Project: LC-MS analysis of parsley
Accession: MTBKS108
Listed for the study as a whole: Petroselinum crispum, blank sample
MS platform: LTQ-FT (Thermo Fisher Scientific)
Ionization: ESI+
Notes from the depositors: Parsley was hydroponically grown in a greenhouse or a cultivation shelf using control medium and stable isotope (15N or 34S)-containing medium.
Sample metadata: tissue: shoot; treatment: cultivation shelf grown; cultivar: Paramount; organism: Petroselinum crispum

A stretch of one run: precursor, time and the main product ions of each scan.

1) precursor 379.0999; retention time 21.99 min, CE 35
• 179.063 — 15
• 184.220 — 9
• 217.244 — 7
• 217.887 — 7
• 314.225 — 10
• 318.002 — 17
• 320.128 — 10
• 323.204 — 10
• 332.155 — 6
• 334.018 — 21
• 336.133 — 100
• 348.902 — 12
• 362.005 — 80

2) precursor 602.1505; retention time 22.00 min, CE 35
• 364.133 — 36
• 394.062 — 100
• 470.082 — 6

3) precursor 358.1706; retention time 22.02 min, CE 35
• 114.932 — 3
• 208.903 — 10
• 258.841 — 34
• 272.120 — 5
• 294.367 — 20
• 294.974 — 100
• 314.215 — 4
• 339.287 — 4
• 340.163 — 15
• 340.782 — 89

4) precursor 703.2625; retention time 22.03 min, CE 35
• 227.064 — 18
• 363.129 — 100
• 365.072 — 25
• 452.818 — 12
• 570.632 — 10
• 598.467 — 21

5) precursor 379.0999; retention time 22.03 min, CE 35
• 116.030 — 9
• 178.985 — 28
• 185.887 — 6
• 198.112 — 7
• 244.898 — 6
• 248.300 — 6
• 289.281 — 16
• 305.995 — 7
• 323.958 — 16
• 334.028 — 13
• 336.063 — 100
• 362.406 — 17

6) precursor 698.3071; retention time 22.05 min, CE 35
• 550.942 — 100
• 594.796 — 79
• 681.134 — 99

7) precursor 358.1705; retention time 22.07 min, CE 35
• 114.929 — 3
• 208.928 — 8
• 259.027 — 11
• 272.107 — 5
• 294.949 — 100
• 339.695 — 11
• 340.726 — 68

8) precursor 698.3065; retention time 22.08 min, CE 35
• 653.031 — 100
• 662.592 — 65

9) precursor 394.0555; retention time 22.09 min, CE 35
• 318.189 — 4
• 347.959 — 8
• 364.149 — 100

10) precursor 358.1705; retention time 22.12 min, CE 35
• 114.899 — 5
• 149.974 — 3
• 208.992 — 8
• 258.830 — 24
• 272.127 — 5
• 294.302 — 12
• 294.939 — 100
• 314.267 — 4

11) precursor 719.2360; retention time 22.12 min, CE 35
• 466.006 — 75
• 552.119 — 100
• 643.256 — 56
• 674.163 — 69

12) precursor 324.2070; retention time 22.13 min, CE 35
• 212.098 — 3
• 268.105 — 100

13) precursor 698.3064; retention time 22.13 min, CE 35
• 631.003 — 100
• 653.333 — 68

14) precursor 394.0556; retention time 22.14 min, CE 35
• 348.078 — 5
• 349.930 — 3
• 364.096 — 100

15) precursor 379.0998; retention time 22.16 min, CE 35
• 181.141 — 11
• 196.019 — 6
• 201.095 — 4
• 211.076 — 10
• 214.112 — 5
• 241.212 — 4
• 247.118 — 46
• 263.903 — 6
• 267.236 — 7
• 273.137 — 9
• 298.264 — 8
• 308.690 — 17
• 316.055 — 6
• 317.110 — 18
• 332.984 — 8
• 333.912 — 13
• 335.415 — 5
• 342.845 — 10
• 358.234 — 6
• 361.186 — 100
• 370.239 — 7

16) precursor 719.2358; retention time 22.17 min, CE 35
• 379.211 — 89
• 395.013 — 62
• 526.760 — 46
• 527.889 — 57
• 548.662 — 95
• 555.274 — 62
• 585.337 — 78
• 586.980 — 100
• 612.126 — 73
• 622.659 — 79

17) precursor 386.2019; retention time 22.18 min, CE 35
• 114.993 — 11
• 185.218 — 10
• 203.757 — 11
• 242.973 — 10
• 256.989 — 12
• 258.983 — 16
• 282.174 — 30
• 294.766 — 100
• 296.050 — 40
• 305.318 — 36
• 323.330 — 9
• 344.273 — 9
• 348.158 — 11
• 355.921 — 13
• 364.919 — 15
• 366.168 — 11
• 367.937 — 77
• 369.061 — 41
• 378.226 — 18

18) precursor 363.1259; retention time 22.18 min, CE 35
• 153.087 — 12
• 165.905 — 12
• 209.009 — 14
• 214.914 — 18
• 229.259 — 12
• 231.064 — 100
• 275.076 — 19
• 281.802 — 16
• 295.209 — 25
• 296.207 — 37
• 317.042 — 66
• 319.165 — 41
• 333.284 — 39
• 345.177 — 54

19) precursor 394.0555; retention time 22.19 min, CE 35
• 347.992 — 5
• 350.079 — 3
• 364.087 — 100

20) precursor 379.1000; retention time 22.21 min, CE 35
• 180.895 — 14
• 216.003 — 6
• 247.068 — 62
• 265.064 — 9
• 288.977 — 18
• 301.103 — 4
• 307.172 — 10
• 308.966 — 13
• 313.022 — 4
• 321.333 — 10
• 333.116 — 16
• 334.322 — 10
• 346.308 — 8
• 347.077 — 4
• 360.945 — 100
• 361.871 — 5

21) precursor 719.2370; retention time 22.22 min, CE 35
• 379.202 — 65
• 395.216 — 58
• 496.970 — 100
• 509.848 — 59
• 548.725 — 81

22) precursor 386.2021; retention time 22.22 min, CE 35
• 132.828 — 20
• 187.239 — 12
• 240.265 — 44
• 254.113 — 10
• 281.832 — 100
• 295.119 — 18
• 323.202 — 18
• 327.270 — 12
• 340.303 — 53
• 367.455 — 99
• 368.242 — 22

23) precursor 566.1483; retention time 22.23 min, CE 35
• 191.809 — 18
• 224.802 — 21
• 292.861 — 25
• 351.158 — 23
• 358.145 — 18
• 393.454 — 100
• 395.063 — 44
• 396.221 — 32
• 399.173 — 28
• 432.083 — 82
• 433.979 — 24
• 455.136 — 23
• 484.873 — 80
• 499.228 — 23
• 520.148 — 30
• 522.495 — 64

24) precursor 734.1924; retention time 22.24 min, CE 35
• 317.983 — 10
• 362.108 — 4
• 364.130 — 56
• 394.030 — 100
• 423.342 — 8
• 435.878 — 3
• 470.283 — 6
• 495.762 — 11
• 526.114 — 84
• 541.610 — 7
• 552.933 — 4
• 563.551 — 5
• 639.555 — 5
• 643.899 — 11
• 666.776 — 4

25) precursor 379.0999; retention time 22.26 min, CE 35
• 119.950 — 6
• 136.937 — 11
• 147.137 — 6
• 150.164 — 7
• 181.000 — 6
• 221.068 — 12
• 226.980 — 6
• 247.289 — 29
• 255.164 — 7
• 256.935 — 7
• 276.192 — 13
• 288.138 — 6
• 289.089 — 16
• 293.005 — 13
• 320.318 — 7
• 331.905 — 9
• 333.175 — 21
• 335.041 — 11
• 338.314 — 10
• 360.221 — 16
• 361.306 — 100
• 370.135 — 25

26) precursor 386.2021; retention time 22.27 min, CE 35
• 201.180 — 48
• 207.879 — 31
• 230.124 — 29
• 237.018 — 59
• 269.052 — 19
• 272.947 — 29
• 281.108 — 66
• 282.139 — 64
• 294.804 — 100
• 301.115 — 19
• 309.236 — 25
• 310.835 — 41
• 317.951 — 29
• 324.328 — 86
• 340.378 — 29
• 341.075 — 27
• 355.981 — 29
• 358.226 — 29
• 365.973 — 37
• 367.349 — 43
• 369.185 — 55
• 376.659 — 33

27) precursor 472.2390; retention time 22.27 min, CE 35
• 344.970 — 6
• 360.168 — 7
• 367.959 — 100
• 378.205 — 5
• 379.912 — 4
• 395.318 — 8
• 426.071 — 27
• 440.026 — 4
• 461.434 — 3

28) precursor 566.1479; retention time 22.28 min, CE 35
• 194.908 — 22
• 226.032 — 29
• 321.167 — 24
• 392.076 — 19
• 395.327 — 15
• 399.382 — 20
• 432.015 — 19
• 434.076 — 83
• 454.543 — 29
• 461.345 — 100
• 475.787 — 15
• 484.882 — 20
• 520.802 — 18
• 522.404 — 72
• 530.026 — 31
• 547.832 — 24

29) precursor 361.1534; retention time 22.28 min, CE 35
• 172.950 — 13
• 229.109 — 23
• 231.195 — 100
• 273.031 — 72
• 280.816 — 16
• 281.693 — 14
• 296.780 — 22
• 317.226 — 30
• 327.160 — 17
• 331.070 — 14
• 339.862 — 12
• 344.114 — 14
• 345.155 — 66
• 353.170 — 24

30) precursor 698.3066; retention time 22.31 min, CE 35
• 374.142 — 70
• 416.254 — 70
• 493.000 — 57
• 506.145 — 59
• 566.556 — 88
• 584.358 — 99
• 608.128 — 100
• 662.455 — 76

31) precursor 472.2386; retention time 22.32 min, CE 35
• 241.082 — 4
• 255.904 — 8
• 264.156 — 16
• 274.098 — 6
• 278.105 — 13
• 280.256 — 6
• 290.251 — 5
• 302.112 — 27
• 322.148 — 5
• 324.205 — 8
• 339.984 — 6
• 368.021 — 100
• 371.139 — 5
• 395.108 — 11
• 426.047 — 41
• 453.378 — 5
• 455.221 — 7

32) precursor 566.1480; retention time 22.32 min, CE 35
• 233.208 — 46
• 293.120 — 43
• 309.217 — 43
• 331.146 — 35
• 417.206 — 43
• 417.980 — 62
• 431.893 — 39
• 436.315 — 43
• 461.530 — 50
• 484.321 — 54
• 522.398 — 100
• 547.432 — 46
• 548.405 — 93

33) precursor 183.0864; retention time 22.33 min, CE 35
• 98.965 — 3
• 128.917 — 11
• 141.820 — 62
• 146.920 — 59
• 164.936 — 100

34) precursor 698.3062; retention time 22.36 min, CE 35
• 680.130 — 100

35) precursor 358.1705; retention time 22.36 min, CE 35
• 106.084 — 7
• 115.087 — 4
• 190.035 — 7
• 196.958 — 24
• 215.244 — 6
• 225.054 — 9
• 259.990 — 11
• 261.006 — 6
• 280.969 — 9
• 295.315 — 42
• 295.988 — 100
• 299.356 — 4
• 313.185 — 10
• 314.283 — 12
• 315.393 — 7
• 316.873 — 8
• 317.843 — 6
• 320.006 — 14
• 323.219 — 6
• 342.329 — 17

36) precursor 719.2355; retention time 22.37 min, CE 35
• 335.303 — 58
• 509.983 — 100

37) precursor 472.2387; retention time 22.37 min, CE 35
• 233.010 — 5
• 245.201 — 5
• 275.263 — 9
• 277.244 — 10
• 279.082 — 17
• 295.063 — 7
• 301.952 — 20
• 324.088 — 16
• 357.261 — 6
• 368.195 — 100
• 426.152 — 34
• 453.382 — 21
• 454.000 — 6
• 454.790 — 8

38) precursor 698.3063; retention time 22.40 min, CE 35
• 554.022 — 50
• 634.973 — 100
• 639.427 — 58

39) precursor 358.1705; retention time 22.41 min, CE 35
• 105.861 — 4
• 106.872 — 3
• 146.952 — 4
• 150.162 — 3
• 163.053 — 5
• 210.075 — 10
• 226.014 — 4
• 233.778 — 4
• 259.063 — 5
• 260.261 — 5
• 293.921 — 4
• 295.064 — 20
• 296.051 — 71
• 297.138 — 3
• 314.339 — 21
• 315.087 — 8
• 331.167 — 4
• 341.138 — 20
• 341.819 — 100

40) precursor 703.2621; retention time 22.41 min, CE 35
• 361.894 — 27
• 363.181 — 100
• 508.311 — 31
• 532.790 — 17
• 536.120 — 34
• 541.357 — 14
• 545.404 — 17
• 619.954 — 28
• 660.520 — 16
• 685.118 — 16

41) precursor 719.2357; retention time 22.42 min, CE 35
• 702.697 — 100

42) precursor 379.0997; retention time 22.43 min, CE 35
• 129.856 — 6
• 135.887 — 6
• 178.849 — 7
• 192.978 — 3
• 201.913 — 4
• 232.045 — 11
• 233.033 — 19
• 248.167 — 5
• 250.998 — 100
• 311.070 — 4
• 314.172 — 5
• 316.171 — 7
• 318.090 — 8
• 322.196 — 5
• 324.305 — 5
• 334.105 — 23
• 336.132 — 33
• 343.376 — 8
• 344.246 — 8
• 361.338 — 3
• 362.220 — 10
• 371.287 — 8

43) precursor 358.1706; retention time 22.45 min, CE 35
• 102.090 — 4
• 106.059 — 9
• 133.059 — 4
• 171.182 — 4
• 188.150 — 3
• 227.172 — 7
• 253.077 — 4
• 259.730 — 25
• 264.095 — 5
• 267.118 — 7
• 277.133 — 3
• 295.796 — 83
• 302.122 — 5
• 312.374 — 11
• 335.132 — 4
• 335.939 — 5
• 341.367 — 100
• 342.228 — 12
• 349.954 — 4

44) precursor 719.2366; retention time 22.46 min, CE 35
• 379.031 — 65
• 395.297 — 86
• 623.082 — 100
• 652.410 — 86
• 675.937 — 79
• 691.371 — 86
• 701.840 — 65

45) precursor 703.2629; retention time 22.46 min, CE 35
• 360.669 — 8
• 362.105 — 25
• 363.237 — 100
• 402.930 — 9
• 441.374 — 8
• 512.132 — 9
• 532.627 — 9
• 535.934 — 9
• 568.737 — 13

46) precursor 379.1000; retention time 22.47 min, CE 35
• 117.109 — 3
• 200.996 — 5
• 215.864 — 7
• 229.175 — 7
• 231.861 — 9
• 233.099 — 14
• 234.144 — 6
• 239.911 — 3
• 246.886 — 3
• 251.133 — 100
• 255.093 — 3
• 277.785 — 4
• 308.219 — 8
• 313.983 — 5
• 317.172 — 6
• 334.058 — 27
• 335.198 — 11
• 336.139 — 29
• 361.254 — 3
• 362.071 — 20
• 362.976 — 11

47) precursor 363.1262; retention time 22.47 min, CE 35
• 171.904 — 15
• 187.080 — 21
• 201.134 — 22
• 207.115 — 18
• 230.109 — 14
• 231.191 — 100
• 272.973 — 44
• 274.948 — 47
• 283.054 — 13
• 319.169 — 16
• 327.006 — 24
• 328.055 — 10
• 345.050 — 27
• 357.197 — 12

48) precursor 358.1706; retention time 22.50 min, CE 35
• 114.973 — 3
• 178.926 — 4
• 208.873 — 9
• 226.155 — 4
• 258.092 — 7
• 258.944 — 27
• 294.239 — 9
• 294.919 — 100
• 339.366 — 4
• 340.194 — 16
• 340.817 — 71

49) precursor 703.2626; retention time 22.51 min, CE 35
• 363.291 — 100
• 487.551 — 23
• 533.183 — 29
• 657.665 — 20
• 659.194 — 20
• 667.620 — 14
• 685.491 — 20

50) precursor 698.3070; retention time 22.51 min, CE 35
• 323.240 — 93
• 433.108 — 72
• 564.781 — 72
• 625.071 — 100
• 654.303 — 64

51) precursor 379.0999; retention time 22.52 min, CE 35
• 143.969 — 5
• 179.209 — 3
• 202.075 — 3
• 232.028 — 6
• 233.147 — 16
• 234.152 — 7
• 248.076 — 3
• 251.133 — 100
• 305.256 — 4
• 309.097 — 3
• 314.162 — 6
• 317.192 — 3
• 333.009 — 3
• 334.136 — 43
• 336.110 — 32
• 344.332 — 4
• 345.214 — 4
• 351.383 — 5
• 352.422 — 4
• 361.298 — 3
• 362.114 — 24
• 365.438 — 4

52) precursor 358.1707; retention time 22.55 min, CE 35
• 114.926 — 5
• 196.147 — 3
• 208.881 — 11
• 258.867 — 23
• 295.033 — 100
• 339.725 — 10
• 340.687 — 90

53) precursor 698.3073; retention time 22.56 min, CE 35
• 595.460 — 90
• 622.744 — 100

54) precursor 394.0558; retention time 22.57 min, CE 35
• 350.085 — 4
• 364.121 — 100

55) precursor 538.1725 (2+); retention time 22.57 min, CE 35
• 164.974 — 4
• 258.948 — 9
• 294.843 — 4
• 334.135 — 4
• 344.050 — 3
• 365.111 — 5
• 368.065 — 100
• 369.526 — 6
• 395.083 — 61
• 409.268 — 8
• 434.157 — 17
• 434.763 — 5
• 440.196 — 4
• 471.932 — 38
• 515.064 — 4
• 527.148 — 6
• 734.676 — 51
• 735.310 — 30

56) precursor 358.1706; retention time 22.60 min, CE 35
• 114.921 — 5
• 150.086 — 3
• 151.060 — 4
• 178.906 — 3
• 208.785 — 14
• 258.998 — 22
• 295.031 — 100
• 339.026 — 3

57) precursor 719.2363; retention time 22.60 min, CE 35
• 379.041 — 47
• 434.931 — 34
• 527.225 — 100
• 552.293 — 47
• 701.128 — 56

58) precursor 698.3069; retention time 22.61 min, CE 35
• 221.205 — 48
• 567.149 — 100
• 631.550 — 55
• 653.036 — 47
• 662.962 — 38

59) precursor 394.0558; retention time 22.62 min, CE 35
• 348.034 — 4
• 349.833 — 4
• 364.113 — 100

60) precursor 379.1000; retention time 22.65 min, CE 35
• 180.985 — 12
• 191.769 — 7
• 195.061 — 7
• 209.247 — 9
• 231.151 — 10
• 247.137 — 100
• 261.200 — 11
• 281.345 — 10
• 288.018 — 16
• 288.992 — 28
• 301.302 — 9
• 313.200 — 27
• 319.200 — 8
• 331.147 — 13
• 332.097 — 11
• 333.132 — 11
• 342.285 — 14
• 343.198 — 9
• 346.183 — 20
• 360.963 — 62
